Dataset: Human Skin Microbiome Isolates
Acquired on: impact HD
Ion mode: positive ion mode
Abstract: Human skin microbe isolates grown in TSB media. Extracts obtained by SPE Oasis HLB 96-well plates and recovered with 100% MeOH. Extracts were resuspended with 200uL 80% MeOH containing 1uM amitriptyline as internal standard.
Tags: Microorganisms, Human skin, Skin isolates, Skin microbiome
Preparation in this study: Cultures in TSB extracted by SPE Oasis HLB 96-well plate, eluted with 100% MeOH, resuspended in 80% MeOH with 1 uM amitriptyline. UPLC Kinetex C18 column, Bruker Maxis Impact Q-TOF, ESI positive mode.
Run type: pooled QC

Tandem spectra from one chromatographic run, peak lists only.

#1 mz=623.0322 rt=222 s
{"peak_list": [[331.9439,11],[393.9635,20],[413.9708,12],[415.9664,13],[455.9838,16],[475.9894,20],[477.9857,36],[540.0042,92],[558.0154,29],[623.0319,100]]}

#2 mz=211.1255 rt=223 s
{"peak_list": [[70.0292,86],[86.0626,23],[98.0294,81],[114.0619,47],[138.1019,61],[153.0405,15],[154.0506,100],[155.0555,15],[183.1281,35],[211.1254,95]]}

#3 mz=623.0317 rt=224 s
{"peak_list": [[331.9439,12],[393.9627,20],[413.9706,12],[415.9657,13],[455.9830,18],[475.9892,19],[477.9855,34],[540.0035,86],[558.0145,27],[623.0317,100]]}

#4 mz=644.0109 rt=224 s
{"peak_list": [[130.9768,14],[150.9835,8],[211.1266,6],[622.0346,9],[644.0078,100]]}

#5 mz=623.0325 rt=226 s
{"peak_list": [[331.9441,10],[393.9633,18],[413.9696,12],[415.9660,12],[455.9821,16],[475.9893,18],[477.9856,33],[540.0037,83],[558.0149,28],[623.0315,100]]}

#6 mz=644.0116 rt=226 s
{"peak_list": [[130.9729,5],[148.9877,7],[150.9828,5],[166.9988,8],[233.1161,15],[278.1761,100],[279.1819,23],[280.1844,4],[622.0397,4],[644.0089,23]]}

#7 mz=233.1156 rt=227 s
{"peak_list": [[91.0215,42],[117.0408,30],[178.0560,32],[191.0650,83],[203.0661,85],[204.0735,62],[205.0814,56],[217.0834,41],[218.0910,100],[233.1151,64]]}

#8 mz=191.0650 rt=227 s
{"peak_list": [[115.0248,4],[116.9569,2],[152.0385,2],[165.0471,28],[166.0500,4],[176.0434,2],[178.0568,6],[189.0492,49],[191.0650,100]]}

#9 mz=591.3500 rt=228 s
{"peak_list": [[191.0648,4],[233.1157,17],[278.1766,100],[279.1800,22]]}

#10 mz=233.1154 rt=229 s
{"peak_list": [[91.0218,37],[105.0395,29],[117.0410,28],[191.0649,77],[203.0663,85],[204.0731,64],[205.0809,51],[217.0833,37],[218.0909,100],[233.1154,56]]}

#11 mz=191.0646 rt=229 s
{"peak_list": [[115.0260,2],[152.0382,2],[165.0465,36],[166.0508,4],[178.0559,4],[189.0495,50],[191.0649,100]]}

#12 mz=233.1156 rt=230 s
{"peak_list": [[91.0215,38],[105.0391,29],[178.0564,31],[191.0647,67],[203.0660,81],[204.0730,61],[205.0812,48],[217.0828,33],[218.0907,100],[233.1153,50]]}

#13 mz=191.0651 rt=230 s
{"peak_list": [[98.9428,8],[115.0235,2],[118.9138,2],[130.9743,6],[148.9869,5],[165.0459,38],[166.0532,5],[178.0543,3],[189.0495,59],[191.0652,100]]}

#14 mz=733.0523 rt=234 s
{"peak_list": [[115.0075,10],[130.9743,18],[148.9870,14],[166.9998,12],[377.0095,23],[386.0179,8],[622.0291,43],[623.0243,9],[644.0108,100],[645.0134,13]]}

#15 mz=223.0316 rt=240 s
{"peak_list": [[82.9464,21],[118.9707,29],[130.9746,100],[148.9871,91],[166.9982,26],[187.0018,19],[190.9821,59],[207.0151,86],[208.9927,86]]}

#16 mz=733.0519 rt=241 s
{"peak_list": [[115.0081,7],[130.9744,15],[148.9877,14],[167.0002,8],[377.0088,22],[602.0218,5],[622.0302,44],[623.0344,5],[644.0110,100],[645.0121,12]]}

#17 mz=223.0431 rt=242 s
{"peak_list": [[130.9740,5],[150.9977,5],[169.0117,8],[190.9799,61],[191.9818,10],[207.0131,61],[208.0148,9],[208.9926,100],[209.9937,13],[210.9902,8]]}

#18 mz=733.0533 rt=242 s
{"peak_list": [[115.0084,7],[130.9750,14],[148.9884,22],[150.9821,7],[167.0004,11],[377.0096,29],[602.0332,8],[622.0278,46],[644.0111,100],[645.0162,9]]}

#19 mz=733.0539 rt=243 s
{"peak_list": [[130.9746,20],[148.9875,14],[166.9990,8],[377.0074,35],[386.0117,7],[397.0212,6],[622.0244,41],[623.0333,6],[644.0104,100],[645.0165,14]]}

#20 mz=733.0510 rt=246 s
{"peak_list": [[115.0083,5],[130.9750,12],[148.9883,16],[167.0001,14],[377.0089,25],[397.0243,4],[602.0200,6],[622.0278,37],[644.0105,100],[645.0162,11]]}

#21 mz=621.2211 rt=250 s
{"peak_list": [[322.0941,100],[323.0975,19],[477.9858,6],[540.0044,15],[558.0150,5]]}

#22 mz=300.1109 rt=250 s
{"peak_list": [[184.0911,7],[212.0883,14],[268.0825,100],[269.0860,15],[286.0941,7]]}

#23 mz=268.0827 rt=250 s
{"peak_list": [[130.9745,6],[148.9881,6],[156.0567,3],[184.0910,85],[185.0954,11],[212.0884,63],[213.0918,7],[240.0852,3],[268.0824,100]]}

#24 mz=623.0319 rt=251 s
{"peak_list": [[322.0943,100],[323.0976,17],[393.9630,8],[415.9660,5],[455.9832,7],[475.9904,8],[477.9860,14],[540.0041,35],[558.0148,12],[623.0316,42]]}

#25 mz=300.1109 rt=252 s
{"peak_list": [[184.0909,6],[212.0888,13],[268.0828,100],[269.0860,15],[286.0945,7]]}

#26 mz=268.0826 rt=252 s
{"peak_list": [[130.9749,8],[148.9869,6],[156.0579,3],[166.9984,3],[184.0912,77],[185.0940,9],[196.0918,4],[212.0884,57],[213.0919,8],[268.0828,100]]}

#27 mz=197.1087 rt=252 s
{"peak_list": [[70.0288,44],[72.0453,12],[98.0291,62],[124.0848,38],[153.0419,13],[154.0491,100],[155.0531,15],[169.1113,39],[184.0922,25],[197.1066,40]]}

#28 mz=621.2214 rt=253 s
{"peak_list": [[322.0941,100],[323.0973,18],[393.9633,14],[413.9701,9],[415.9661,8],[455.9826,13],[475.9892,14],[477.9858,25],[540.0032,66],[558.0157,20]]}

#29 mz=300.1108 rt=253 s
{"peak_list": [[184.0914,7],[212.0886,14],[268.0825,100],[269.0858,14],[286.0954,7]]}

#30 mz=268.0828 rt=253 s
{"peak_list": [[112.9614,5],[130.9744,25],[148.9870,28],[167.0009,11],[176.9837,8],[184.0910,56],[185.0941,9],[194.9976,5],[212.0885,45],[268.0816,100]]}

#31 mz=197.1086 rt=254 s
{"peak_list": [[70.0294,57],[72.0468,14],[98.0288,63],[100.0441,15],[111.9974,14],[124.0848,60],[141.1134,26],[154.0489,100],[169.1116,25],[197.1086,48]]}

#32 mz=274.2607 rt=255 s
{"peak_list": [[88.0434,6],[117.0398,7],[130.9752,8],[148.9886,11],[191.0667,17],[205.0814,8],[218.0910,10],[233.1175,8],[256.2474,19],[274.2598,100]]}

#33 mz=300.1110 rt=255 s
{"peak_list": [[148.9851,3],[184.0913,8],[212.0878,12],[268.0826,100],[269.0860,14],[286.0950,6]]}

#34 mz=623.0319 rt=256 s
{"peak_list": [[331.9439,11],[393.9636,21],[413.9707,14],[415.9672,13],[455.9823,18],[475.9903,21],[477.9859,35],[540.0043,91],[558.0159,33],[623.0320,100]]}

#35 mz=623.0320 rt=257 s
{"peak_list": [[393.9630,21],[413.9700,14],[415.9663,13],[455.9823,19],[475.9895,21],[477.9856,35],[540.0038,90],[541.0052,11],[558.0151,32],[623.0312,100]]}

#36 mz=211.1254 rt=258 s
{"peak_list": [[70.0293,78],[86.0634,40],[98.0285,93],[114.0627,45],[138.1019,58],[153.0405,21],[154.0493,100],[155.1306,23],[183.1285,31],[211.1261,95]]}

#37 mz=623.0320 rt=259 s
{"peak_list": [[331.9429,12],[393.9635,23],[413.9693,15],[415.9647,15],[455.9829,21],[475.9900,23],[477.9860,38],[540.0039,96],[558.0154,32],[623.0314,100]]}

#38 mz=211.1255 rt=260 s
{"peak_list": [[70.0286,58],[86.0637,28],[92.9884,18],[98.0287,91],[114.0609,39],[127.0598,14],[138.1019,100],[154.0488,100],[183.1282,47],[211.1256,85]]}

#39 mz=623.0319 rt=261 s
{"peak_list": [[331.9434,10],[393.9634,22],[413.9710,13],[415.9659,13],[455.9831,19],[475.9893,21],[477.9846,34],[540.0034,87],[558.0146,29],[623.0311,100]]}

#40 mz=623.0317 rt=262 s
{"peak_list": [[331.9440,11],[393.9632,20],[413.9698,12],[415.9654,11],[455.9823,17],[475.9899,21],[477.9861,34],[540.0040,87],[558.0156,29],[623.0314,100]]}

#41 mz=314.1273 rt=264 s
{"peak_list": [[184.0911,5],[212.0887,11],[268.0828,100],[269.0861,18],[286.0945,7]]}

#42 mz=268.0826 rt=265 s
{"peak_list": [[184.0911,64],[185.0945,9],[196.0924,2],[212.0886,55],[213.0921,7],[240.0858,2],[268.0826,100]]}

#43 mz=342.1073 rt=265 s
{"peak_list": [[212.0885,6],[268.0826,100],[269.0854,20],[286.0944,8],[314.0744,10],[316.0719,3],[328.0911,16],[333.1042,5],[334.0874,7],[342.1075,18]]}

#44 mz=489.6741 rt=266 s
{"peak_list": [[268.0831,8],[314.0754,11],[319.0865,8],[328.0916,30],[333.1026,31],[334.1037,3],[342.1077,100],[343.1103,10],[489.6739,14]]}

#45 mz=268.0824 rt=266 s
{"peak_list": [[156.0571,3],[184.0913,77],[185.0946,10],[196.0925,3],[212.0885,60],[213.0917,8],[268.0826,100]]}

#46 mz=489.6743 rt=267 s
{"peak_list": [[268.0829,8],[314.0753,9],[319.0866,7],[328.0914,28],[329.0939,3],[333.1025,30],[334.1035,3],[342.1075,100],[343.1106,10],[489.6741,16]]}

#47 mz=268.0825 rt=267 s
{"peak_list": [[156.0572,3],[184.0911,70],[185.0945,9],[196.0926,3],[212.0885,56],[213.0920,7],[240.0852,2],[268.0825,100]]}

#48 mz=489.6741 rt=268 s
{"peak_list": [[268.0830,9],[314.0750,11],[319.0864,8],[328.0916,32],[329.0938,3],[333.1025,28],[334.1029,3],[342.1076,100],[343.1101,11],[489.6739,12]]}

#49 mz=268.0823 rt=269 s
{"peak_list": [[156.0570,3],[184.0912,75],[185.0948,9],[196.0925,2],[212.0886,58],[213.0913,7],[240.0856,2],[268.0826,100]]}

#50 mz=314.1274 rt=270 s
{"peak_list": [[184.0914,5],[212.0885,13],[268.0825,100],[269.0859,16],[286.0943,8]]}

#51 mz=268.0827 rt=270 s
{"peak_list": [[130.9741,4],[148.9870,3],[156.0569,3],[184.0913,67],[185.0945,8],[196.0913,3],[212.0884,50],[213.0914,8],[268.0825,100]]}

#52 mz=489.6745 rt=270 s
{"peak_list": [[268.0846,10],[314.0752,12],[328.0918,42],[333.1037,18],[342.1071,100],[343.1096,13],[398.0857,15],[416.0959,30],[417.0975,7],[489.6715,7]]}

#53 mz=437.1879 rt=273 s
{"peak_list": [[130.9766,5],[148.9882,5],[150.9831,2],[268.0836,15],[269.0835,3],[303.1052,3],[304.1150,3],[336.1148,2],[416.0961,2],[437.1879,100]]}

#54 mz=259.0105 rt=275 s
{"peak_list": [[86.9451,5],[98.9433,8],[100.9591,8],[112.9616,5],[130.9740,100],[148.9872,95],[166.9561,13],[167.0003,39],[184.9684,8],[197.1091,6]]}

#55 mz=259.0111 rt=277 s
{"peak_list": [[98.9434,13],[112.9620,18],[116.9585,5],[118.9716,5],[130.9751,100],[134.9725,4],[148.9874,80],[166.9560,10],[167.0000,54],[184.9708,7]]}

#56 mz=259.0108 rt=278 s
{"peak_list": [[98.9439,12],[112.9604,7],[130.9747,100],[148.9877,93],[152.9821,5],[166.9557,8],[166.9993,39],[184.9657,6],[197.1064,6],[223.0294,8]]}

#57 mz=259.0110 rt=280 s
{"peak_list": [[98.9438,13],[100.9605,9],[112.9618,16],[130.9744,100],[148.9876,76],[166.9556,7],[167.0004,36],[184.9682,8],[185.0189,5],[223.0306,7]]}

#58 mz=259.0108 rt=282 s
{"peak_list": [[98.9450,15],[112.9624,16],[118.9715,6],[130.9746,100],[131.9754,3],[148.9866,66],[166.9548,10],[166.9995,45],[168.0075,4],[184.9678,4]]}

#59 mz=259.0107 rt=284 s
{"peak_list": [[86.9432,4],[98.9449,9],[112.9612,10],[130.9746,100],[148.9877,100],[166.9541,6],[166.9999,52],[184.9664,7],[202.9784,5],[223.0371,5]]}

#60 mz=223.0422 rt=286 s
{"peak_list": [[73.0107,14],[130.9753,18],[131.9782,8],[148.9885,7],[169.0137,8],[190.9792,38],[207.0129,55],[208.9917,100],[210.9938,6],[212.0883,8]]}

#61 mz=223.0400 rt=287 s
{"peak_list": [[91.0268,10],[130.9769,25],[148.9862,15],[190.9798,92],[207.0133,83],[208.9921,100],[210.9948,17]]}

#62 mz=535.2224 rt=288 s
{"peak_list": [[130.9751,16],[205.0173,6],[405.1514,11],[423.1685,15],[443.1685,17],[461.1843,100],[462.1853,22],[463.1867,16],[479.1979,22],[480.1984,9]]}

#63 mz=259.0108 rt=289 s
{"peak_list": [[98.9433,13],[112.9615,10],[116.9567,4],[130.9749,100],[148.9880,68],[155.0353,4],[166.9544,12],[167.0002,39],[184.9693,8],[240.2480,4]]}

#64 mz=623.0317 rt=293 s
{"peak_list": [[331.9426,11],[393.9624,20],[413.9701,14],[415.9668,14],[455.9827,20],[475.9895,21],[477.9849,36],[540.0037,91],[558.0143,29],[623.0314,100]]}

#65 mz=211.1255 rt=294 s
{"peak_list": [[70.0294,63],[86.0627,26],[98.0294,71],[114.0617,48],[138.1015,80],[153.0411,15],[154.0497,96],[155.1297,17],[183.1278,25],[211.1250,100]]}

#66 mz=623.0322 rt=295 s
{"peak_list": [[331.9432,12],[393.9630,22],[413.9711,14],[415.9668,14],[455.9828,20],[475.9892,24],[477.9852,37],[540.0045,94],[558.0154,31],[623.0316,100]]}

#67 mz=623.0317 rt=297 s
{"peak_list": [[331.9435,12],[393.9635,21],[413.9697,15],[415.9660,13],[455.9836,19],[475.9888,21],[477.9852,35],[540.0034,87],[558.0146,31],[623.0317,100]]}

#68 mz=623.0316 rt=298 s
{"peak_list": [[331.9435,12],[393.9636,23],[413.9706,13],[415.9661,14],[455.9824,19],[475.9892,22],[477.9850,35],[540.0039,94],[558.0145,32],[623.0315,100]]}

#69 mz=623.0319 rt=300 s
{"peak_list": [[331.9436,12],[393.9634,18],[413.9701,13],[415.9664,12],[455.9829,16],[475.9897,22],[477.9855,35],[540.0038,90],[558.0154,31],[623.0317,100]]}

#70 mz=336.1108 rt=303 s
{"peak_list": [[130.9763,11],[148.9901,5],[166.9985,9],[184.9690,5],[308.0762,9],[336.1110,100]]}

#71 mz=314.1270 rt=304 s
{"peak_list": [[130.9739,6],[148.9894,6],[184.0940,7],[187.0062,3],[205.0193,5],[212.0880,11],[223.0316,4],[268.0825,100],[269.0878,20],[286.0902,5]]}

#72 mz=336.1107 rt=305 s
{"peak_list": [[130.9726,12],[149.0011,4],[150.9849,7],[166.9984,7],[308.0742,5],[336.1097,100]]}

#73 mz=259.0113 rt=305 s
{"peak_list": [[98.9418,10],[112.9606,5],[130.9746,100],[148.9880,66],[149.9904,6],[166.9990,39],[184.9678,11],[185.0143,8],[202.9799,8],[223.0331,6]]}

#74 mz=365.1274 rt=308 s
{"peak_list": [[130.9751,20],[148.9870,15],[167.0012,9],[197.1101,5],[243.0810,6],[365.1266,100]]}

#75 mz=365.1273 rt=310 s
{"peak_list": [[130.9742,8],[148.9881,7],[167.0023,5],[243.0828,10],[365.1263,100]]}

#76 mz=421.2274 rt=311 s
{"peak_list": [[130.9749,75],[146.9563,48],[148.9878,42],[166.9995,16],[203.0250,15],[211.1249,12],[221.0378,44],[321.1330,87],[393.9596,18],[421.2249,100]]}

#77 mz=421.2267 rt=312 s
{"peak_list": [[112.9620,19],[130.9745,75],[146.9573,38],[148.9864,100],[166.9992,19],[211.1249,21],[221.0354,18],[321.1311,56],[393.9624,19],[421.2243,95]]}

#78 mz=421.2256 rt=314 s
{"peak_list": [[130.9749,100],[146.9562,48],[148.9868,55],[167.0001,51],[221.0382,55],[267.9314,15],[321.1328,66],[393.9604,19],[413.9754,16],[421.2267,97]]}

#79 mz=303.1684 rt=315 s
{"peak_list": [[120.9850,42],[136.9814,47],[138.9835,6],[152.9786,47],[154.9942,34],[170.9916,100],[171.9922,10],[172.9890,7],[219.0693,8],[303.1691,7]]}

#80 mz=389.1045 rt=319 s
{"peak_list": [[167.0329,14],[207.0132,18],[223.0457,41],[224.0459,10],[225.0259,100],[226.0267,19],[227.0220,16],[281.0357,12],[299.0503,32],[300.0500,10]]}

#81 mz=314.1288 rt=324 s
{"peak_list": [[130.9738,5],[148.9861,5],[184.0939,13],[187.0071,5],[212.0887,10],[268.0818,100],[269.0897,12],[286.0947,8]]}

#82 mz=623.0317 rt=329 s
{"peak_list": [[331.9431,12],[393.9633,21],[413.9706,15],[415.9665,13],[455.9818,17],[475.9903,21],[477.9855,35],[540.0042,92],[558.0157,29],[623.0317,100]]}

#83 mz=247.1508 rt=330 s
{"peak_list": [[98.0290,18],[107.0293,11],[120.0527,35],[124.0590,100],[125.0638,9],[148.0634,23],[148.9889,6],[154.0490,40],[165.0899,10],[172.0918,13]]}

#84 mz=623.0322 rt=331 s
{"peak_list": [[331.9437,12],[393.9634,20],[413.9698,15],[415.9662,14],[455.9828,20],[475.9903,21],[477.9860,34],[540.0042,93],[558.0149,30],[623.0320,100]]}

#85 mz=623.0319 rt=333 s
{"peak_list": [[331.9433,12],[393.9636,21],[413.9706,14],[415.9665,13],[455.9821,20],[475.9901,22],[477.9850,38],[540.0040,91],[558.0154,33],[623.0316,100]]}

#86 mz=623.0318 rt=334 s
{"peak_list": [[331.9440,11],[393.9636,18],[413.9704,14],[415.9663,12],[455.9831,17],[475.9891,20],[477.9864,32],[540.0040,90],[558.0151,29],[623.0312,100]]}

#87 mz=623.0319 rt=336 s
{"peak_list": [[331.9441,13],[393.9635,21],[413.9703,14],[415.9658,13],[455.9823,18],[475.9887,20],[477.9850,37],[540.0035,92],[558.0152,31],[623.0312,100]]}

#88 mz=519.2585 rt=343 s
{"peak_list": [[251.0300,9],[307.0992,7],[363.1642,17],[364.1669,10],[419.2263,4],[519.2580,100]]}

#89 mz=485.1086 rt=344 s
{"peak_list": [[485.1076,100]]}

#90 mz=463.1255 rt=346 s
{"peak_list": [[223.0458,52],[224.0468,16],[225.0252,89],[226.0261,19],[281.0375,23],[283.0180,13],[284.9966,14],[299.0495,100],[300.0510,26],[301.0479,21]]}

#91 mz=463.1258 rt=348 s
{"peak_list": [[207.0124,12],[223.0461,56],[224.0469,12],[225.0262,92],[226.0263,20],[281.0375,22],[284.9974,18],[299.0500,100],[300.0501,23],[301.0497,16]]}

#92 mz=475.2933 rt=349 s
{"peak_list": [[251.0314,85],[252.0344,13],[253.0390,4],[269.0424,5],[307.0977,100],[308.1015,20],[363.1633,88],[364.1647,17],[419.2285,6]]}

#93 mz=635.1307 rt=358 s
{"peak_list": [[633.4576,12],[635.1274,100]]}

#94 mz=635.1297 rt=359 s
{"peak_list": [[353.2549,6],[633.1492,5],[633.2761,5],[633.4545,15],[635.1305,100]]}

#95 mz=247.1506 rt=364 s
{"peak_list": [[65.9975,4],[107.0309,7],[120.0530,23],[124.0595,100],[125.0599,4],[148.0614,31],[153.0449,6],[154.0489,17],[165.0918,14],[172.0865,5]]}

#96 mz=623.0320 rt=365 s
{"peak_list": [[393.9632,22],[413.9695,12],[415.9672,14],[455.9821,19],[475.9895,19],[477.9858,35],[540.0043,87],[541.0067,10],[558.0145,29],[623.0316,100]]}

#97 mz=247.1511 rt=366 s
{"peak_list": [[83.0246,4],[107.0317,5],[120.0540,20],[124.0589,100],[125.0440,3],[125.0621,5],[148.0624,21],[154.0489,13],[165.0892,8],[172.0887,4]]}

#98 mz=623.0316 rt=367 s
{"peak_list": [[331.9447,12],[393.9636,21],[413.9704,13],[415.9663,13],[455.9828,20],[475.9909,21],[477.9853,36],[540.0038,89],[558.0147,32],[623.0314,100]]}

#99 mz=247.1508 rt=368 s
{"peak_list": [[70.0280,8],[98.0273,9],[107.0299,10],[120.0527,10],[124.0590,100],[148.0646,15],[153.0448,6],[154.0498,14],[165.0919,8],[172.0935,5]]}

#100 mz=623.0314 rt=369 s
{"peak_list": [[331.9436,12],[393.9630,21],[413.9709,15],[415.9651,14],[455.9822,19],[475.9902,22],[477.9851,36],[540.0042,99],[558.0155,33],[623.0315,100]]}

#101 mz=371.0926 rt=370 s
{"peak_list": [[73.0106,19],[266.9844,41],[268.9669,28],[283.0211,15],[284.9974,100],[285.9950,25],[299.0502,29],[300.0495,14],[303.0067,18],[355.0590,13]]}

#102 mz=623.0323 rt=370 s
{"peak_list": [[331.9429,11],[393.9633,21],[413.9703,12],[415.9662,13],[455.9828,17],[475.9901,19],[477.9859,38],[540.0042,89],[558.0140,31],[623.0318,100]]}

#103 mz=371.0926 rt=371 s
{"peak_list": [[73.0119,23],[149.0204,13],[266.9841,45],[268.9648,31],[283.0190,13],[284.9965,100],[285.9993,20],[299.0489,41],[300.0510,14],[303.0089,16]]}

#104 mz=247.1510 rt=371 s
{"peak_list": [[107.0300,5],[120.0519,22],[124.0593,100],[125.0611,6],[148.0613,15],[154.0497,17],[165.0909,7],[172.0910,3],[189.0911,3]]}

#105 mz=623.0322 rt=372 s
{"peak_list": [[331.9429,11],[393.9630,21],[413.9709,13],[415.9661,12],[455.9827,17],[475.9893,20],[477.9853,33],[540.0041,86],[558.0131,29],[623.0314,100]]}

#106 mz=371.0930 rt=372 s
{"peak_list": [[73.0112,18],[167.0323,17],[266.9839,26],[268.9638,29],[283.0171,12],[284.9966,100],[285.9995,23],[286.9928,23],[299.0486,47],[303.0084,14]]}

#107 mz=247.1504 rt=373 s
{"peak_list": [[98.0276,7],[107.0294,13],[120.0531,15],[124.0593,100],[125.0620,13],[148.0610,21],[153.0437,5],[154.0489,23],[165.0895,7]]}

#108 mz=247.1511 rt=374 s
{"peak_list": [[70.0272,3],[107.0306,10],[120.0524,10],[124.0588,100],[125.0607,5],[148.0621,21],[149.0648,4],[154.0493,11],[165.0906,10],[245.1118,4]]}

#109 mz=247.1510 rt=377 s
{"peak_list": [[107.0301,9],[108.0346,4],[120.0528,21],[124.0589,100],[125.0641,7],[148.0616,28],[154.0493,14],[165.0898,9]]}

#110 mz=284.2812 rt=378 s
{"peak_list": [[88.0425,11],[102.0605,10],[134.0709,5],[158.1301,7],[284.2825,100]]}

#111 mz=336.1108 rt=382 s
{"peak_list": [[97.0720,7],[308.0792,19],[336.1102,100]]}

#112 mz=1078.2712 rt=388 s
{"peak_list": [[284.9988,6],[299.0508,6],[355.0639,11],[356.0640,14],[357.0543,7],[372.0934,7],[447.1176,7],[1078.2761,100]]}

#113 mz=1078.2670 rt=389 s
{"peak_list": [[239.0813,4],[299.0507,4],[356.0604,6],[357.0597,12],[359.0104,5],[360.0180,4],[429.0797,5],[430.0852,5],[432.0786,4],[1078.2726,100]]}

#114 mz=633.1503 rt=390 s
{"peak_list": [[223.0484,5],[225.0413,2],[284.9992,3],[286.9957,4],[299.0488,3],[356.0662,2],[357.0583,2],[358.0607,2],[361.0147,3],[633.1511,100]]}

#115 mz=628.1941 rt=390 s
{"peak_list": [[223.0461,48],[225.0252,25],[284.9954,35],[299.0512,48],[303.0098,14],[355.0615,100],[356.0605,34],[357.0589,22],[359.0208,20],[371.0925,24]]}

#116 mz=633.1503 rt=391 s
{"peak_list": [[223.0463,3],[225.0413,2],[284.9966,2],[286.9944,2],[299.0467,2],[301.0490,3],[355.0607,4],[356.0598,2],[357.0598,6],[633.1501,100]]}

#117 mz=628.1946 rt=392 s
{"peak_list": [[223.0458,59],[225.0265,27],[284.9964,45],[299.0492,62],[300.0508,14],[355.0614,100],[356.0617,38],[357.0599,26],[359.0199,23],[371.0928,21]]}

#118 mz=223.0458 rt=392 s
{"peak_list": [[96.9070,7],[169.0105,18],[190.9819,55],[191.9783,8],[207.0143,48],[208.9926,100],[209.9959,21],[210.9954,14]]}
